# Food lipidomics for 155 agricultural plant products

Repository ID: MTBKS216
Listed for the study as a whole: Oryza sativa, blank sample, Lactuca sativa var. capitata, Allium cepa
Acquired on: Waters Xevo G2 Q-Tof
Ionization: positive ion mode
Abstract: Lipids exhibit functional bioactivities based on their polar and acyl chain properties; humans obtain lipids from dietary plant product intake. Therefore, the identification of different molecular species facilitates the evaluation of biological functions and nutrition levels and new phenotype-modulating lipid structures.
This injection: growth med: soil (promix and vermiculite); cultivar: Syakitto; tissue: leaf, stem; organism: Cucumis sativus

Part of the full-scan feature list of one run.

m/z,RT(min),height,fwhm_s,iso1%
968.916,11.23,8.8e2,3,-
213.188,11.23,4.0e2,2,-
981.934,11.24,1.6e3,6,-
155.119,11.24,5.7e2,1,-
427.374,11.24,5.1e2,2,-
112.111,11.24,4.7e2,2,-
968.958,11.24,5.6e2,3,-
301.214,11.24,3.9e2,6,-
371.309,11.24,3.8e2,3,-
137.108,11.25,4.2e2,2,-
688.492,11.25,1.3e3,12,-
690.513,11.25,7.9e2,2,-
945.861,11.25,5.9e2,3,-
711.477,11.25,4.7e2,3,-
171.140,11.25,4.4e2,3,-
156.139,11.25,4.3e2,4,-
873.589,11.25,3.8e2,1,-
125.109,11.26,6.3e2,7,-
536.448,11.26,6.1e2,3,-
170.154,11.26,4.8e2,1,-
756.551,11.26,4.6e2,2,-
199.168,11.26,3.8e2,4,-
714.487,11.26,3.6e2,2,-
149.023,11.26,9.6e2,5,-
139.121,11.26,5.1e2,1,-
946.867,11.27,4.5e2,4,-
301.220,11.27,4.2e2,3,-
155.115,11.27,5.7e2,5,-
1023.963,11.27,4.9e2,5,-
1025.984,11.27,4.5e2,4,-
1024.961,11.27,7.2e2,3,-
710.469,11.27,6.7e2,3,-
690.507,11.28,9.9e2,4,-
968.940,11.28,8.2e2,3,-
142.124,11.28,5.8e2,1,-
671.470,11.28,5.2e2,2,-
945.877,11.28,4.0e2,3,-
778.538,11.28,3.7e2,1,-
170.129,11.28,1.7e3,12,-
1010.943,11.28,4.4e2,4,84
945.843,11.28,3.9e2,3,-
893.530,11.28,3.9e2,1,-
167.033,11.29,6.7e2,1,-
184.139,11.29,3.6e2,2,-
872.590,11.29,5.4e2,4,-
712.484,11.30,8.9e2,7,67
981.953,11.30,7.1e2,2,-
151.124,11.30,6.1e2,6,-
710.461,11.30,6.0e2,2,41
536.430,11.30,6.0e2,2,50
903.875,11.30,4.0e2,3,-
171.136,11.30,3.9e2,2,-
409.387,11.30,3.8e2,2,-
715.427,11.30,3.5e2,1,-
872.560,11.31,6.2e2,2,-
1007.889,11.31,3.5e2,2,-
392.278,11.31,3.8e2,2,-
129.103,11.31,6.4e2,13,-
139.125,11.31,4.7e2,4,-
691.498,11.32,3.8e2,2,-
149.019,11.32,3.5e2,2,-
1046.962,11.32,4.1e2,3,-
942.897,11.33,7.2e2,1,-
279.157,11.33,5.5e2,2,-
129.109,11.33,4.2e2,2,-
892.541,11.33,4.0e2,1,-
1007.916,11.33,3.9e2,5,-
190.958,11.34,9.6e2,9,-
139.121,11.34,6.3e2,3,-
167.032,11.34,4.0e2,2,-
941.885,11.34,7.4e2,2,-
111.089,11.34,6.6e2,3,-
693.450,11.34,5.1e2,2,-
893.885,11.34,7.7e2,7,-
1006.892,11.34,5.1e2,7,-
338.340,11.35,6.4e2,3,-
892.896,11.35,1.0e3,1,-
756.559,11.35,6.9e2,2,-
183.153,11.35,5.1e2,2,-
871.560,11.36,8.4e2,3,-
149.925,11.36,7.0e2,3,-
697.484,11.36,4.8e2,2,-
409.380,11.36,6.0e2,5,-
872.559,11.37,8.6e2,2,-
158.153,11.37,3.5e2,5,-
712.492,11.37,9.6e2,8,-
171.139,11.37,3.5e2,3,-
427.373,11.38,8.2e2,2,-
125.106,11.38,6.0e2,7,-
155.116,11.38,5.3e2,3,-
392.290,11.38,3.9e2,5,-
893.531,11.38,5.9e2,5,-
171.150,11.39,3.9e2,4,-
710.465,11.40,6.3e2,1,34
207.158,11.40,5.3e2,3,-
279.158,11.40,4.4e2,3,-
693.457,11.41,4.2e2,1,-
129.106,11.41,4.6e2,2,-
1046.942,11.41,4.2e2,4,-
1244.051,11.41,4.0e2,3,-
